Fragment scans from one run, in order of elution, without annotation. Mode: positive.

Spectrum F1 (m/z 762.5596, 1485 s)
133.0816 16
287.2615 27
291.2254 16
330.1441 20
365.2093 14
371.2473 16
397.2427 20
465.1801 33
466.2327 18
745.5295 224
746.5265 95
749.5098 29
755.7508 19
762.5579 999

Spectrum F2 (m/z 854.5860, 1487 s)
130.0357 200
163.1133 203
343.1875 261
361.1768 203
387.2621 352
434.2810 189
435.2977 203
440.2925 189
456.2641 203
485.2558 276
825.4012 233
838.5666 999
839.5931 218
854.5851 440

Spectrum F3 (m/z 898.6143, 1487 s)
315.0735 504
331.1444 514
336.2126 409
339.2324 523
359.1588 733
403.0849 428
431.0948 419
451.1667 428
493.2243 466
501.2300 999
606.3889 571
668.4526 457
719.2435 438
785.4182 419

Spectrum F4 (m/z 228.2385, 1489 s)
118.0603 874
130.1556 999
154.0639 800
156.0734 800
158.1351 974
165.1280 150
186.2309 949

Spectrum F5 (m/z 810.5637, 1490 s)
133.0800 50
330.1540 59
383.1931 57
385.2447 51
443.1579 50
453.2019 47
453.2809 66
455.0394 50
456.2585 49
497.1967 53
793.5256 166
794.5288 191
795.5332 126
810.5649 999

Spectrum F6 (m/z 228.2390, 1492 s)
88.0710 363
95.0811 999
102.1212 91
107.0510 337
122.0833 623
127.0477 519
186.2191 714

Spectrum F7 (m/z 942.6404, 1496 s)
91.0520 286
133.1018 310
268.0756 292
291.2337 350
292.2401 315
310.2080 327
311.1018 304
330.1585 415
332.2219 339
426.3152 345
451.1224 298
470.2773 298
497.3352 339
927.6268 999

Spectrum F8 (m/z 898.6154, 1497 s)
117.0873 341
287.0543 329
291.2238 484
292.2336 348
330.1435 664
364.1335 496
365.1354 298
365.3325 372
383.1870 422
420.0966 316
764.4037 310
882.5697 447
883.5874 999
884.5854 422

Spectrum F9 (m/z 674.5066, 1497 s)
287.2563 61
309.1904 23
353.2186 30
383.2094 21
397.2503 25
441.2671 20
459.2769 38
481.3701 28
503.2992 52
657.4779 451
658.4790 212
659.4719 60
661.4549 147
674.5047 999

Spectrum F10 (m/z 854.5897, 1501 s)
121.0615 85
133.0886 110
291.2321 248
292.2472 96
349.1630 82
353.2030 116
383.1872 145
393.2941 77
497.3748 84
837.5539 144
838.5615 695
839.5569 369
840.5822 81
854.5859 999

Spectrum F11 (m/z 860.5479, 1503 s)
121.0684 195
294.1900 203
299.2756 211
330.1566 418
359.1518 211
383.1983 531
389.2199 265
503.2575 363
504.2580 203
512.0656 219
537.4816 219
555.2320 215
727.4565 437
860.5435 999

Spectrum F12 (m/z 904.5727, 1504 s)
290.1060 148
291.0822 151
330.1516 372
355.2666 137
406.1131 143
455.1709 143
476.0903 143
488.2502 182
503.2621 168
561.3696 185
577.3552 145
635.4218 165
750.9811 137
771.4750 999

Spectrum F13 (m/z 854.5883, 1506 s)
93.0636 57
121.0686 60
122.0650 47
133.0875 102
291.2265 117
292.2356 129
309.1846 62
423.3070 50
485.2897 53
837.5458 111
838.5595 833
839.5776 332
840.5426 78
854.5864 999

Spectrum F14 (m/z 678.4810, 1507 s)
119.0812 23
121.0589 27
133.0839 26
291.2339 81
309.1875 24
330.1478 26
335.2601 50
535.3094 52
537.4803 24
617.4220 26
661.4535 530
662.4517 193
663.4505 39
678.4777 999

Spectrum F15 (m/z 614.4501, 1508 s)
105.0657 999
295.1981 421
301.1425 574
313.2103 788
330.1373 631
339.1341 406
385.2667 526
387.2794 425
541.2679 602
564.3798 421
597.4178 966
598.4278 473
612.3506 727
612.4573 693

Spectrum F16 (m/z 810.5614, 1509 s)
91.0509 14
121.0668 26
133.0836 39
147.0784 19
273.2179 17
291.2290 57
292.2353 19
335.2535 13
336.2705 15
793.5367 141
794.5351 212
795.5330 62
796.5296 18
810.5577 999

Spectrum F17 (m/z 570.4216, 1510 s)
96.0409 207
279.1676 297
291.2052 267
301.1362 646
317.2029 184
328.1071 228
359.2744 307
385.1963 174
398.1312 184
456.1111 184
553.3970 999
554.3926 297
568.1941 316
570.4175 978

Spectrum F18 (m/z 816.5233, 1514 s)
297.2267 28
330.1544 58
331.2119 79
335.2042 31
385.2353 28
396.0708 44
423.2987 34
432.1619 36
472.1940 116
599.8135 32
638.1003 32
645.2947 103
726.4138 29
816.5187 999

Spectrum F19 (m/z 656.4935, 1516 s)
157.1213 65
273.2086 55
317.2699 65
330.1545 154
331.2457 61
349.2567 55
361.2282 61
387.2730 52
503.3226 48
639.4708 272
640.4742 99
641.4791 53
654.4218 136
656.4894 999

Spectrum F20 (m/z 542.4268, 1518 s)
133.0841 77
283.1732 51
287.2559 217
327.1991 73
353.2158 34
371.2289 272
372.2325 44
437.3386 39
481.3740 55
525.3958 999
526.4033 250
527.4023 58
529.3774 49
542.4229 351

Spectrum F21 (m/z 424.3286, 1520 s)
103.0430 526
105.0713 88
253.1225 67
287.2652 61
339.2779 62
341.2440 113
342.2531 63
355.2942 87
361.2922 140
371.2948 999
372.2874 186
387.2536 149
407.3019 333
422.3712 292

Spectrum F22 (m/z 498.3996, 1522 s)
133.0853 195
283.1766 134
287.2574 171
290.1182 45
307.2210 57
327.2051 372
328.2026 61
333.2011 51
349.3000 46
393.3185 79
437.3438 91
481.3720 999
482.3749 285
498.4010 138

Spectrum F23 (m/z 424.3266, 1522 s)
103.0463 379
105.0676 112
287.2478 88
339.2537 132
341.2540 84
347.2439 77
369.2510 109
371.2923 999
372.3002 310
387.2538 214
407.1008 86
407.3058 216
408.3391 120
422.3684 317

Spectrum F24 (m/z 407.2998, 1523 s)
106.0671 692
271.1718 999
289.1920 477
290.1005 581
299.0939 385
306.1520 966
335.1395 385
342.2526 653
347.2317 575
371.2743 431
387.2376 464
388.2520 685
389.3040 379
407.3016 986

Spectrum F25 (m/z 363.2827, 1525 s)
105.0688 999
144.0726 445
240.0182 445
248.1647 479
287.2451 538
290.1161 445
301.2118 453
305.1608 554
323.2908 428
334.2500 512
346.1823 512
346.2619 512
347.2520 848
361.2112 596

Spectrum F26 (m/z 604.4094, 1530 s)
103.0373 322
130.0613 59
133.0796 63
279.1565 48
291.2306 275
303.1768 58
329.1900 87
330.1588 53
335.2599 154
461.2368 280
462.2423 138
587.3844 351
588.3739 183
604.4041 999

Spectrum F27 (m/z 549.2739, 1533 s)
316.0974 823
317.1005 225
318.1121 999
319.1143 205
334.1060 285
336.1226 186
356.1286 206
358.1428 403
376.1544 563
471.2051 224
529.2474 889
530.2495 443
531.2584 194
549.2751 735

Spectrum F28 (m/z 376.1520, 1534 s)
286.0914 48
300.0995 77
301.0984 38
314.1118 115
315.1158 72
328.1048 53
329.1190 38
330.1429 85
342.1075 56
356.1259 80
357.1295 62
358.1441 999
359.1472 255
374.1353 112

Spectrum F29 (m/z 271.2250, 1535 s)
116.0521 154
130.1589 999
131.1617 99
172.1176 30

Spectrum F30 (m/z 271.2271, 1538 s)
116.0521 253
130.1601 999
131.1616 197
142.0685 25
172.1171 69

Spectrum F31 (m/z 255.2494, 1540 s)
98.0871 26
99.0968 48
101.1020 28
115.0636 25
130.1589 999
131.1609 107
132.1642 31
253.2156 21

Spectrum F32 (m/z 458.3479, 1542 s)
121.0628 98
133.0866 58
282.1293 55
291.2304 154
298.1230 79
310.1208 132
315.1802 999
316.1837 182
326.1158 119
327.1240 527
328.1366 60
342.1503 146
441.3210 206
442.3266 67

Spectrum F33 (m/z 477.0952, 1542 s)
329.1043 90
345.0936 561
346.1055 92
373.0849 358
401.0820 999
402.0878 722
403.0850 197
415.1008 106
429.0730 138
433.1045 454
434.1191 194
445.0726 246
447.0870 151
475.0833 730

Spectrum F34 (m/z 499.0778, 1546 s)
271.1571 85
288.0638 162
291.2314 484
314.1215 224
315.1582 133
330.1545 156
335.2495 78
359.2074 999
397.2833 82
401.0778 318
402.0814 98
423.0602 249
485.3503 779
499.0794 644

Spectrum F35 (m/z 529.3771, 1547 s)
105.0612 553
288.1439 334
291.2320 920
292.2367 344
311.1330 451
355.2028 353
403.2495 609
475.3140 632
509.3571 344
513.3730 581
514.3977 548
526.2989 999
526.4339 567
527.4203 571

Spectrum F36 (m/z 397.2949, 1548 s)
103.0490 319
118.0619 347
271.2495 333
280.0548 319
286.2466 402
289.1038 340
296.3034 513
331.1505 312
333.6803 368
335.2609 486
351.2228 319
361.2311 312
369.2082 493
395.3604 999

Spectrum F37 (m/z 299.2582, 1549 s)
95.0901 367
115.0592 275
118.0582 293
119.9513 367
130.0576 376
137.0672 302
215.9445 348
254.1860 348
265.1849 385
279.2214 266
285.1371 275
296.1074 302
297.2287 999
299.2538 385

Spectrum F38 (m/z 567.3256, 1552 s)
107.0929 23
323.1693 22
330.1530 39
331.1674 27
370.1952 21
388.2913 25
517.2329 28
542.2768 21
549.2410 21
552.2299 22
552.4373 22
564.3138 26
565.3308 149
567.3286 999

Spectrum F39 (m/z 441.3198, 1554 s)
279.1973 310
291.2426 432
292.2185 340
315.1768 406
316.0825 253
331.1435 297
347.2493 497
363.1223 358
391.1082 262
405.7658 358
406.2387 284
423.3118 275
439.2904 890
439.4058 999

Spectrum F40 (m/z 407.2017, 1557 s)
103.0496 84
105.0589 524
106.0672 40
107.0705 19
303.1387 484
304.1374 104
329.1570 48
330.1545 49
337.2863 16
347.1475 16
360.1164 32
387.2540 19
392.2251 16
407.1990 999

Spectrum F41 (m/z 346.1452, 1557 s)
258.0919 45
262.0835 24
288.0999 98
302.1183 116
303.1020 26
304.1048 28
314.0986 26
316.1002 37
318.1498 33
328.1327 44
330.1212 47
331.1285 41
332.1286 26
346.1440 999

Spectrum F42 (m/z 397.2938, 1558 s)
97.1083 370
117.0786 398
121.0984 573
271.1535 867
285.0781 405
299.0622 573
336.1491 580
336.2476 363
348.6898 426
350.2388 412
363.1621 363
375.1785 412
380.1342 377
395.3358 999

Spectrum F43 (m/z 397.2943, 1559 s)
103.0564 281
105.0648 198
121.0574 284
134.0914 175
271.1487 999
291.0669 175
330.1374 230
339.2760 179
340.0507 160
347.2316 211
355.2206 207
360.2302 188
394.1383 150
395.2447 207

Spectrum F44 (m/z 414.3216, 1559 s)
91.0503 30
103.0516 41
105.0703 21
121.0627 151
133.0843 66
271.1546 999
272.1581 123
273.1610 27
291.2330 70
397.2943 74
412.3900 25

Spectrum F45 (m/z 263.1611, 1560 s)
92.0420 8
109.0079 101
110.0077 11
118.0564 7
121.0833 6
124.0219 68
125.0242 21
135.0113 8
136.0232 11
137.0430 5
151.0288 45
163.0273 7
261.1297 9
263.1572 999

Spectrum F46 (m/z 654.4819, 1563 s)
105.0663 35
115.0817 29
130.0372 36
330.1474 80
331.2236 81
340.0932 30
346.2639 55
347.2536 41
375.2421 39
429.1820 62
624.1638 38
640.4019 31
641.4753 45
654.4747 999

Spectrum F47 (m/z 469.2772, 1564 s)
95.0788 39
281.1383 98
296.1610 188
299.2560 999
300.2571 90
340.1510 96
341.1518 40
379.2046 41
386.1518 85
395.2481 68
425.2877 128
451.3710 52
467.2922 48
469.2777 260

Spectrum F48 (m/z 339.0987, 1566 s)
129.0664 131
157.0881 999
158.0972 455
172.1129 265
173.1102 92
290.1089 210
291.1229 115
296.1380 107
304.2298 81
305.1078 259
319.1801 92
331.1881 165
332.1434 87
339.0992 716

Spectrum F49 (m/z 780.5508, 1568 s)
121.0580 33
330.1500 32
333.2509 31
358.1496 25
375.2533 312
376.2526 125
413.2255 27
423.3058 40
474.2358 26
539.3724 26
623.3553 28
763.5302 80
764.5219 102
780.5425 999

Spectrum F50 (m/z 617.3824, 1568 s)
103.0529 44
105.0679 999
106.0730 112
133.0787 43
311.1649 29
327.1711 34
347.2515 39
355.2234 30
361.2507 44
584.3477 30
597.4454 32
598.4649 43
614.4564 66
615.4816 58

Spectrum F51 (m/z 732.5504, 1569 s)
330.1526 362
331.1642 81
374.1357 55
375.2508 119
376.2437 41
407.1999 41
423.3033 47
503.2704 105
504.2717 75
547.3292 511
548.3412 140
719.4833 66
730.4671 51
732.5436 999

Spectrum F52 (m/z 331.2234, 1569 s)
93.0625 34
95.0822 56
268.0803 43
274.0870 58
280.1255 34
287.1382 49
290.1354 45
298.1614 34
313.1354 53
314.1124 43
314.1909 37
316.1927 33
319.1779 89
331.2244 999

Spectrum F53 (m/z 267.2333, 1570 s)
92.0476 112
94.0513 68
95.0788 999
97.0598 101
105.0683 129
130.0501 79
130.1609 77
133.0634 31
148.0894 66
166.0690 123
189.1215 55
248.0976 31
249.8000 35

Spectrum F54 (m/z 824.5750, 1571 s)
261.2141 62
262.2241 67
304.1635 65
330.1617 106
353.2263 63
371.2658 69
423.3022 101
539.8167 64
610.1420 80
673.3610 64
807.5408 88
808.5476 109
809.5712 68
824.5737 999

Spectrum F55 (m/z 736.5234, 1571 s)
261.2158 81
290.1273 44
330.1524 245
331.2116 52
332.1500 48
401.2705 35
503.2755 71
547.3335 50
548.3260 45
719.4871 198
720.5026 74
733.5457 100
734.5462 116
736.5208 999

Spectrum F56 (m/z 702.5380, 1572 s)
315.2889 52
325.2688 54
330.1456 76
346.1473 41
360.1518 173
361.2458 49
503.3133 60
563.4926 41
685.5099 351
686.5067 189
687.5027 49
700.3010 41
700.5007 69
702.5366 999

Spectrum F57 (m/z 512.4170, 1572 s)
105.0274 205
133.0809 436
273.2444 999
294.2139 208
332.6503 319
341.1917 223
347.2217 217
358.1357 196
392.2300 223
469.3093 193
479.1480 220
495.3777 629
510.1921 226
512.4095 557

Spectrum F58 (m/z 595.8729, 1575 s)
103.0549 46
105.0680 999
106.0718 122
293.1841 27
301.1328 36
303.1831 132
307.1986 24
311.1281 30
327.1823 23
329.1935 61
369.3162 23
477.2965 32
485.2978 33
593.4249 67

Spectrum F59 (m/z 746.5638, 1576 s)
309.1980 24
315.2888 25
330.1486 62
361.2448 23
387.2779 21
388.2843 23
503.3081 26
528.3352 33
729.5377 235
730.5450 157
731.5553 24
743.4602 21
744.5480 48
746.5634 999

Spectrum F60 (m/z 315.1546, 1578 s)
133.0838 551
153.1271 540
254.0705 505
258.1591 471
273.1403 608
275.1525 471
283.1159 585
284.0833 838
285.1137 620
297.2127 597
299.2625 769
301.1389 471
302.1342 987
313.2098 999

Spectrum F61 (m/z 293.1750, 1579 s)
91.0477 20
93.0268 56
111.0410 43
121.0292 999
122.0298 60
135.0522 26
149.0222 853
150.0273 154
257.7215 20
291.1072 23

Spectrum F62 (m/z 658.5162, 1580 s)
291.2121 28
315.2797 66
317.2654 32
353.2127 31
371.2288 44
459.2750 83
639.2963 48
640.3071 32
641.4844 576
642.2771 32
642.4808 134
643.4932 43
656.2887 33
658.5081 999

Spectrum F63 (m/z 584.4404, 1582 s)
103.0369 497
105.0722 366
315.1469 294
315.2746 244
323.1951 110
330.1632 264
365.1935 127
385.2021 467
399.1824 130
411.3592 450
567.4034 666
568.4187 331
582.3401 115
584.4353 999

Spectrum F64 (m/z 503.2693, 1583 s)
121.0640 127
290.1175 936
291.1231 165
291.2298 327
292.2331 124
330.1500 647
331.1477 129
359.2070 999
360.2089 260
485.3478 445
486.3489 172
488.2423 163
501.3326 220
503.2706 884

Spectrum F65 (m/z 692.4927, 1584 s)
330.1481 999
331.1514 237
346.1445 720
347.1491 199
503.2633 171
519.2628 377
520.2679 146
634.3012 175
635.3166 100
675.4603 238
676.3621 113
676.4572 149
690.3720 370
692.4913 944

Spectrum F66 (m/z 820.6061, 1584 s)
331.1678 98
342.1625 165
343.1440 91
345.2368 111
365.1357 79
411.2331 91
423.3068 244
503.2704 122
519.2526 97
524.2076 82
803.5549 182
804.5641 300
807.5086 104
820.5983 999

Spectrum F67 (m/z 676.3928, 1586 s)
288.1029 50
290.1178 413
291.1197 83
315.1274 62
330.1492 999
331.1524 271
332.1631 199
473.2247 59
488.2459 41
503.2676 963
504.2711 358
505.2755 61
660.3578 94
661.3602 52

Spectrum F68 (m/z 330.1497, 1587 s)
103.0497 68
105.0282 53
117.0602 57
269.1947 121
270.1883 41
273.1145 46
283.1029 45
288.1067 96
298.1177 45
299.0986 39
300.0975 139
314.1151 158
315.1263 127
330.1499 999

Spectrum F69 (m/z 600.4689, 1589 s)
133.0874 30
327.2028 31
371.2307 43
415.2531 999
416.2567 206
417.2718 33
447.2614 34
583.4444 56
587.4147 79
600.4679 299

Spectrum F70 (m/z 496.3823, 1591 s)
103.0368 571
130.0567 83
147.1032 100
265.1661 74
279.1427 127
297.1544 999
299.1569 93
315.2994 214
330.1512 100
426.1538 74
479.3596 660
480.3611 225
481.3403 144
494.2471 134

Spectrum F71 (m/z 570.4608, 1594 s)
105.0741 100
271.2740 45
283.1868 58
315.2841 139
327.1989 80
371.2269 372
553.4279 999
554.4272 294
554.5861 44
555.4308 87
567.4162 51
568.2945 47
568.3943 63
570.4560 496

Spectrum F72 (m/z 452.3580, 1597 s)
103.0409 999
268.1172 119
271.1155 136
282.2649 111
313.1187 175
314.1203 134
315.2867 266
318.1828 110
333.2032 286
389.3302 108
416.2882 100
435.3383 515
436.3290 269
450.4172 725

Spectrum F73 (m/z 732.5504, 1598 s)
133.0864 29
271.2186 17
301.2726 27
330.1486 27
353.2219 21
361.2505 19
547.3287 31
715.5171 270
715.7535 21
716.5209 131
717.5314 28
719.4808 55
730.5105 30
732.5440 999

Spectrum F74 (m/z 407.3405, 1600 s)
103.0380 167
105.0601 248
109.1127 139
111.0305 145
141.1577 122
289.0493 999
290.0595 284
297.7347 115
307.2101 113
329.2163 124
355.2428 115
364.3364 135
368.1443 115
391.2893 267

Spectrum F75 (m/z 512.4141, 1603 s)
133.0847 54
283.1773 89
309.1942 24
327.2018 999
328.2057 146
329.1837 32
359.1968 30
495.3667 37
509.5066 29
510.2650 24
510.5554 105

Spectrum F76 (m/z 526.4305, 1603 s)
105.0700 192
133.0855 105
280.0596 83
291.2307 115
315.3053 99
327.1970 571
328.1941 103
465.3730 83
470.1436 77
509.4058 999
510.4135 329
511.4093 89
524.3962 143
526.4280 423

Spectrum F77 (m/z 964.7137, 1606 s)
117.0960 181
256.2353 116
330.1478 210
346.2307 116
347.1408 123
350.2594 121
413.2694 118
465.3349 470
558.3746 123
602.3157 123
713.3320 123
948.6938 188
949.2128 171
964.7032 999

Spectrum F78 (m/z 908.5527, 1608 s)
105.0656 999
106.0793 241
270.1741 194
329.1967 304
331.2073 267
343.2156 194
360.0471 209
360.2375 205
368.4277 245
378.4384 220
401.1955 190
447.2837 263
663.3673 245
893.5120 553

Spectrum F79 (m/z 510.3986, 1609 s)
105.0623 68
273.2414 113
283.1712 77
301.1533 73
327.2013 999
328.2040 103
353.0800 76
356.1237 77
459.3593 65
469.0489 72
495.3987 69
508.3281 134
508.5464 236
510.3955 282

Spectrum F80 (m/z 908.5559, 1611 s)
105.0705 999
106.0678 325
111.1168 180
315.0923 188
330.1763 425
341.1115 180
362.1454 184
423.2803 276
464.2183 176
509.3172 210
710.3195 176
789.4429 199
893.5073 440
894.5251 234

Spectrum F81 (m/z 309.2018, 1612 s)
106.0620 504
107.0839 999
203.0772 465
253.1530 514
257.2219 485
279.1566 446
280.7132 446
281.2021 902
281.7117 437
292.3528 446
293.2655 437
298.0658 465
307.1089 824
307.1697 553

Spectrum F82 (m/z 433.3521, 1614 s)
95.0800 398
128.0466 253
260.1190 416
291.1686 298
330.1456 999
331.1589 262
363.2900 298
364.0895 370
376.2373 239
391.1835 330
393.3002 334
399.3163 316
415.3310 407
431.3040 529

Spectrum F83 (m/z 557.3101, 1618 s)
121.0634 32
133.0832 45
277.0663 89
291.2310 112
305.2487 48
317.2469 25
335.2562 35
349.2755 38
399.2444 26
403.2329 165
425.2084 24
525.3682 44
543.3909 313
557.3058 999

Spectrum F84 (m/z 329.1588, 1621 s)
91.0495 395
103.0517 403
129.0161 395
132.0783 338
255.1176 467
256.0775 411
259.1341 492
271.1153 419
299.1342 363
300.1003 999
301.2625 435
310.2768 355
312.1454 395
315.2103 435

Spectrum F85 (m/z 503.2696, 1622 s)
290.1191 999
291.1191 243
300.1014 41
314.1241 42
315.1231 90
316.1309 140
330.1503 572
331.1528 123
332.1609 61
473.2197 63
488.2443 156
489.2561 48
501.3387 372
503.2695 751

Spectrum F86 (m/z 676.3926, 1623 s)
290.1182 439
291.1222 104
315.1284 37
330.1494 502
331.1521 130
332.1632 128
333.1683 26
473.2204 57
474.2257 29
488.2438 64
503.2699 999
504.2720 424
505.2766 62
660.3589 37

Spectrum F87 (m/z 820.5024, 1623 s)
105.0692 964
106.0745 159
133.0827 172
329.1745 220
330.1494 267
423.3041 136
503.2662 217
699.4101 293
700.4169 320
701.4080 157
803.4609 309
804.4689 425
805.4741 289
820.5002 999

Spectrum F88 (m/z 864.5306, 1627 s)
105.0693 999
106.0780 307
325.1367 135
329.1931 132
330.1702 215
347.2488 385
348.2508 149
357.1976 144
359.2466 149
744.4528 236
745.4388 298
848.5345 359
849.5725 135
850.5021 139

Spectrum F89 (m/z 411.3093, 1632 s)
93.0707 427
123.0759 395
134.1123 411
286.1632 443
292.2631 475
293.2024 435
333.2607 411
361.2061 483
365.2667 475
375.1037 451
380.3211 403
388.6995 435
394.3524 999
409.2966 652

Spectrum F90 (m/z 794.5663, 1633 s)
291.2384 271
292.2342 125
330.1522 212
374.1353 118
423.3011 119
440.1931 122
605.2648 110
605.5566 999
606.5550 520
607.5535 148
660.3868 175
777.5439 202
778.5365 195
779.5540 110

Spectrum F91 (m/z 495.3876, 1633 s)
103.0381 224
107.0904 224
134.0906 224
297.1490 807
319.1882 206
363.2487 273
394.0009 210
458.2201 381
461.3544 238
475.2082 402
479.3634 276
492.4556 374
493.3005 999
493.4510 797

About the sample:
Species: Bacteria (unidentified marine isolate)
Instrument: micrOTOF-Q II
Preparation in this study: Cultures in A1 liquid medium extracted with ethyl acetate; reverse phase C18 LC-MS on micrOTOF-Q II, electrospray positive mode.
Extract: ethyl acetate
Insecticidal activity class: C
Medium: A1 liquid medium
Method: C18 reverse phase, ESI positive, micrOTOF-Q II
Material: bacterial culture extract
Setting: cnidarian-associated
Project: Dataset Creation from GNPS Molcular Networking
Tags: Marine, Bacteria
